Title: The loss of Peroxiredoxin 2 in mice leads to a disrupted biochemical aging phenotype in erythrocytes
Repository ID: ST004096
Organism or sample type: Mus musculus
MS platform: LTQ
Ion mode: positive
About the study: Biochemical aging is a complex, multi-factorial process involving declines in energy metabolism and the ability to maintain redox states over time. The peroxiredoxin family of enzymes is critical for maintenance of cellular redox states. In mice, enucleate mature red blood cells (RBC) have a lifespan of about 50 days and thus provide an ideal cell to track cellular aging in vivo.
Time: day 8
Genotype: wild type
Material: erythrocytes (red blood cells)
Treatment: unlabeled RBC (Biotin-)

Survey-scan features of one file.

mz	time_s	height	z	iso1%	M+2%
582.4	289	7.7e4	-	-	-
646.4	289	7.1e4	-	-	-
705.8	289	5.7e4	-	-	-
883.7	289	5.3e4	-	-	-
877.6	289	3.3e4	1	78	-
642.4	289	3.2e4	-	-	-
329.2	289	2.6e4	-	-	-
421.1	289	1.4e4	1	42	-
452.2	289	9.0e3	-	-	-
590.6	289	6.7e4	-	-	-
712.3	289	5.4e4	-	-	-
604.5	289	4.8e4	-	-	-
875.4	289	4.3e4	-	-	-
858.8	289	2.2e4	-	-	-
451.2	289	8.5e3	-	-	-
604.2	290	7.0e4	-	-	-
621.5	290	5.7e4	-	-	-
899.0	290	4.1e4	-	-	-
921.0	290	3.9e4	-	-	-
927.3	290	3.3e4	-	-	-
909.8	290	2.5e4	-	-	-
533.8	290	2.3e4	-	-	-
519.3	290	1.9e4	-	-	-
414.3	290	1.5e4	-	-	-
733.6	290	7.0e4	-	-	-
738.8	290	6.5e4	-	-	-
537.3	290	5.6e4	-	-	-
751.2	290	5.6e4	-	-	-
556.3	290	5.2e4	-	-	-
536.5	290	4.0e4	-	-	-
282.3	290	3.5e4	-	-	-
948.0	290	7.6e4	1	64	-
772.3	290	5.8e4	-	-	-
550.7	290	5.1e4	1	43	-
758.9	290	5.0e4	-	-	-
759.9	290	4.0e4	-	-	-
657.3	290	3.5e4	-	-	-
541.7	290	2.3e4	-	-	-
530.5	290	2.2e4	-	-	-
289.2	290	1.7e4	-	-	-
